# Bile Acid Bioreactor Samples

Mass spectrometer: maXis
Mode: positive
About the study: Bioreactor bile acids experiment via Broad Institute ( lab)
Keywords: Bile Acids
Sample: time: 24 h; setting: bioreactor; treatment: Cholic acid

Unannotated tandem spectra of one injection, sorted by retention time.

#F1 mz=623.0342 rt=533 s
540.0064:100 623.0333:95 477.9915:42 558.0173:31 475.9923:23 541.0096:16 413.9779:16 455.9886:16 393.9732:14 415.9749:14 351.9596:11 331.9539:9 478.9998:8 353.9569:7 311.9470:7 457.9807:6 329.9590:6 289.9465:5 395.9634:4 559.0150:4 414.9651:4 269.9364:4 290.9278:4 476.9975:4 125.9905:4 391.9694:4 291.9401:4 373.9623:3

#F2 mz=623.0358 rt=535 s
540.0074:100 623.0309:96 477.9884:41 558.0178:32 475.9941:23 455.9887:22 393.9708:21 541.0086:13 413.9752:12 351.9594:11 415.9726:11 331.9554:11 289.9424:10 457.9829:7 478.9901:6 329.9574:5 290.9239:5 371.9664:4 269.9427:4 411.9853:4 287.9523:3 291.9390:3

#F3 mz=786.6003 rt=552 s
311.2943:100 312.2925:23 396.9440:16 770.5714:10 133.0876:7 443.3741:7 313.2957:6 133.9685:5 461.0564:5 274.9240:5 177.1178:5 264.8443:5

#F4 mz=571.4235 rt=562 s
571.4161:100 202.0390:6 246.0079:5 345.8011:5

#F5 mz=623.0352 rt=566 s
623.0323:100 540.0067:97 477.9905:39 475.9934:33 558.0163:32 393.9714:25 455.9881:19 413.9770:14 541.0071:12 331.9523:12 415.9705:11 289.9401:7 351.9566:7 395.9637:6 478.9914:6 125.9902:6 559.0126:5 269.9368:5 373.9623:5 290.9290:4 333.9528:4

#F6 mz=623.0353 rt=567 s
623.0322:100 540.0065:92 477.9884:32 558.0162:30 475.9921:21 455.9894:19 393.9699:17 415.9741:16 541.0081:13 331.9563:12 413.9749:10 457.9872:6 351.9633:6 291.9413:6 478.9803:4 329.9592:4 289.9452:4

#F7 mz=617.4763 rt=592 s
559.5214:100 540.0127:95 477.9837:69 558.0081:57 415.9679:29 331.9637:24 289.9467:24 455.9944:24 190.9033:23 615.5771:21 162.0209:19 393.9785:18

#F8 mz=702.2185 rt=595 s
355.0693:100 299.0618:83 223.0649:78 359.0286:46 285.0110:35 356.0690:35 357.0659:24 167.0546:21 371.0975:21 373.0827:20 225.0413:19 281.0524:18 301.0573:15 341.0144:15 300.0676:14 224.0619:12 225.0651:12 361.0277:11 297.0804:10 429.0965:10 303.0192:9 360.0226:9 431.0904:9 239.0981:8 358.0681:7 227.0246:7 241.0929:7 430.0890:6

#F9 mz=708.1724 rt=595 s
708.1691:100 223.0625:34 373.0951:33 359.0251:29 358.0700:28 313.2807:26 301.0637:25 357.0692:24 251.2398:20 299.0667:17 224.0639:16 433.0941:15 563.5067:14 167.0598:14 359.0729:13 371.0953:12 300.0603:11 327.2391:11 163.9970:11 225.0465:10 361.0203:9

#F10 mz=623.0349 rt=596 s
623.0334:100 540.0056:93 558.0166:37 477.9909:33 393.9716:25 455.9877:22 475.9917:20 413.9762:17 541.0084:13 415.9724:12 331.9547:9 351.9627:8 457.9814:6 291.9402:6 333.9479:6 353.9559:5 289.9437:5 287.9462:4 125.9925:4

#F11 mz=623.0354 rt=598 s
623.0334:100 540.0064:99 477.9891:41 558.0173:35 393.9719:25 475.9958:22 455.9890:17 415.9740:17 413.9763:14 541.0108:13 331.9553:10 351.9621:7 353.9564:7 457.9881:7 478.9810:6 309.9521:6 289.9435:5 269.9355:5 559.0246:4 125.9910:4 371.9652:4 373.9656:4 349.9655:4 290.9290:3

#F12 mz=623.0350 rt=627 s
540.0051:100 623.0308:98 477.9870:35 558.0162:31 393.9681:21 475.9941:17 455.9857:17 413.9741:12 415.9725:12 331.9530:11 541.0122:10 351.9581:8 457.9811:7 289.9425:6 478.9921:5 353.9532:4 373.9651:4

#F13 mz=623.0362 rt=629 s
623.0313:100 540.0060:91 477.9899:35 558.0157:26 475.9924:20 393.9717:19 455.9869:17 415.9695:14 413.9747:11 541.0087:10 331.9526:8 351.9576:6 457.9828:5 289.9444:4 395.9639:4 478.9884:4 290.9279:4 353.9583:4 287.9459:4 311.9500:4 269.9367:3

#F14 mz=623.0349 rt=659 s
540.0068:100 623.0328:99 477.9887:41 558.0190:30 393.9722:24 455.9864:21 475.9954:20 415.9734:15 413.9767:14 541.0098:12 331.9557:10 289.9432:10 351.9619:8 457.9839:7 353.9549:6 373.9625:5 478.9885:5 311.9471:5 395.9628:4 248.9798:4 291.9410:4 333.9478:4

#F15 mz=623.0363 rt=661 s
623.0327:100 540.0059:91 477.9918:39 558.0167:35 393.9693:23 455.9887:20 475.9916:19 415.9730:15 413.9759:13 541.0078:13 351.9576:9 331.9556:8 289.9435:8 457.9842:7 395.9674:5 478.9895:5 559.0212:4

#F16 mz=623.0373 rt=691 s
540.0084:100 623.0330:81 477.9929:31 475.9950:21 558.0226:18 393.9664:17 331.9534:17 455.9857:14 541.0128:14 415.9712:9 351.9601:8 413.9677:6 287.9498:5 559.0332:5 476.9931:5 289.9471:5 373.9587:5 290.9318:5 354.9467:5 310.9288:5 333.9467:4 204.9688:4 395.9733:4 478.9912:4 125.9904:4 248.9174:4 227.9686:3 602.0177:3

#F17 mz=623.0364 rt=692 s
623.0349:100 540.0060:91 477.9901:41 475.9979:34 558.0198:31 393.9695:29 415.9735:20 455.9877:18 541.0190:17 457.9825:10 290.9327:10 289.9457:9 269.9347:9 559.0258:9 333.9542:8 351.9625:8 413.9827:8 353.9568:8 290.0073:7 331.9524:7 291.9331:7 204.9703:7 478.9807:7 243.9415:6 334.9348:5 310.9907:5 433.9934:5 371.9672:5

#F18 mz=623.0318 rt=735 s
623.0339:100 539.9996:59 477.9904:31 270.9925:23 476.0066:21 168.0110:20 176.0577:19 203.0353:19 408.9940:19 158.9563:18 456.9904:18 215.9772:17 419.0003:17 291.9539:17 291.0103:16

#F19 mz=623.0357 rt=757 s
540.0109:100 623.0308:95 477.9893:79 292.9221:52 559.0209:48 270.0032:47 351.9712:46

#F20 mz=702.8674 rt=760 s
226.9514:100 158.9661:18 362.9260:11 147.0018:5 498.9071:5 162.0562:5 160.0225:5 430.9115:5

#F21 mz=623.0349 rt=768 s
540.0076:100 226.9484:78 477.9872:72 216.9206:69 475.9937:49 417.2184:44 455.9913:44 248.9594:40 270.9868:39 362.9258:39 621.5344:38 171.0127:37

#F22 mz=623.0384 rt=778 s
539.9965:100 226.9577:82 349.9890:44 475.9879:35 393.9492:35

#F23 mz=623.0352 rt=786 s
540.0065:100 216.9222:62 478.9940:53 477.9830:48 558.0207:45 290.9350:43 226.9534:40 351.9528:40 177.0488:34 455.9929:31 352.8972:30 123.9945:30 98.9863:29 282.8118:25

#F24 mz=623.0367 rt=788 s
540.0057:100 623.0314:92 477.9865:44 558.0178:32 415.9758:28 216.9220:27 455.9858:22 393.9647:22 413.9711:21 353.9535:18 132.9861:14 334.9499:13 292.9234:13 520.0154:12 125.9876:12 340.8958:12 395.0280:11 290.0045:11 331.9490:11 475.9825:11 357.1474:10 82.0322:10 90.9746:10 122.9914:9 290.9363:9 245.9390:8 288.9890:8 354.8101:8

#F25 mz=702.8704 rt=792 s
226.9514:100 362.9281:19 158.9655:15 227.9549:8 294.9424:6 563.4987:5 430.9256:5 195.0033:5 566.8856:4 334.2679:3 320.8674:3 200.9536:3 700.4899:3 348.2898:2 430.8347:2 568.0197:2 430.8640:2 658.4760:2 164.0154:2 170.0342:2 640.8673:2 90.9748:2

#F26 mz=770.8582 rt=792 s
226.9519:100 362.9264:18 195.0007:15 430.9153:12 158.9682:8 294.9390:6 227.9564:5 90.9758:4 566.8956:4 498.9101:4 577.5186:2 599.4943:2 298.0356:2

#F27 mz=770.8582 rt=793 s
226.9510:100 430.9128:30 362.9246:26 195.0003:13 294.9363:11 158.9656:10 498.8904:4 364.9283:4 227.9576:3 431.9177:3 566.8783:3 228.9531:2 577.5182:2 513.3148:2

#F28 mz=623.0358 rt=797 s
540.0022:100 477.9834:45 558.0240:40 226.9547:34 216.9215:22 158.9621:19 413.9814:18 415.9727:18 475.9955:18 456.0070:17 416.9662:17 393.9674:16 455.9819:15 331.9550:14 352.9424:14 478.9924:12 373.9615:12 223.9187:11 200.9529:11 90.9738:10 287.9246:10 496.0063:10 308.9329:9 125.9855:9 186.9608:9 541.0241:9 396.9484:9 239.1604:8

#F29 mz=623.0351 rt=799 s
540.0074:100 623.0295:90 477.9887:46 558.0204:35 393.9682:26 475.9900:15 287.9441:12 413.9702:12 541.0114:12 331.9562:11 456.0082:11 415.9727:11 351.9590:10 395.9641:10 226.9503:9 248.9805:9 457.9877:9 349.9663:8 373.9673:8 354.9442:8 353.9593:7 478.9869:7 191.9619:7 495.9972:7 559.0190:7 332.9400:6 288.9283:6 542.0121:6

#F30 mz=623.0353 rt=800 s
540.0052:100 623.0322:93 477.9905:35 558.0164:29 475.9979:28 393.9672:20 541.0051:18 331.9576:16 455.9838:12 413.9788:11 415.9717:11 351.9623:8 290.9255:7 289.9370:7 457.9864:6 478.9811:5 353.9500:5 456.9932:4 125.9913:4 395.9636:4 414.9604:4 252.9355:4 391.9772:4 245.9417:4 309.9514:4 287.9488:3 230.9267:3

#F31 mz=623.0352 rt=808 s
540.0067:100 623.0321:78 477.9894:38 558.0178:28 393.9700:23 475.9968:21 455.9876:14 415.9739:14 413.9782:12 541.0074:11 331.9555:10 351.9595:6 289.9421:6 395.9672:6 457.9825:5 353.9557:5 290.9272:5 373.9652:4 559.0162:4 125.9925:4 478.9862:4 291.9367:4 333.9488:3 354.9427:3 269.9424:3

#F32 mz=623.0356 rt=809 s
623.0316:100 540.0051:98 477.9896:39 558.0168:30 475.9922:24 393.9709:22 455.9879:19 415.9713:14 541.0100:13 413.9769:11 331.9552:9 351.9619:7 457.9849:6 289.9434:5 353.9576:5 269.9349:5 287.9468:4 333.9509:4 349.9673:4 291.9382:4 559.0171:3 290.9247:3 125.9926:3 478.9882:3

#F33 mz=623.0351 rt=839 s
540.0054:100 623.0313:98 477.9893:37 558.0167:34 393.9695:21 475.9914:20 455.9871:19 415.9720:14 413.9761:13 541.0093:12 331.9538:9 351.9616:8 457.9855:5 353.9561:4 559.0184:4 329.9560:4 333.9494:4 395.9676:4

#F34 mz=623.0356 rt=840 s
540.0055:100 623.0304:79 477.9893:39 558.0146:33 393.9700:21 475.9933:20 455.9874:20 413.9746:16 415.9723:13 541.0082:12 331.9531:11 351.9592:8 457.9817:6 289.9417:5 291.9349:4 311.9449:4 478.9859:4 559.0214:4 333.9492:4 373.9638:4 391.9745:4 329.9562:3 395.9682:3 353.9529:3
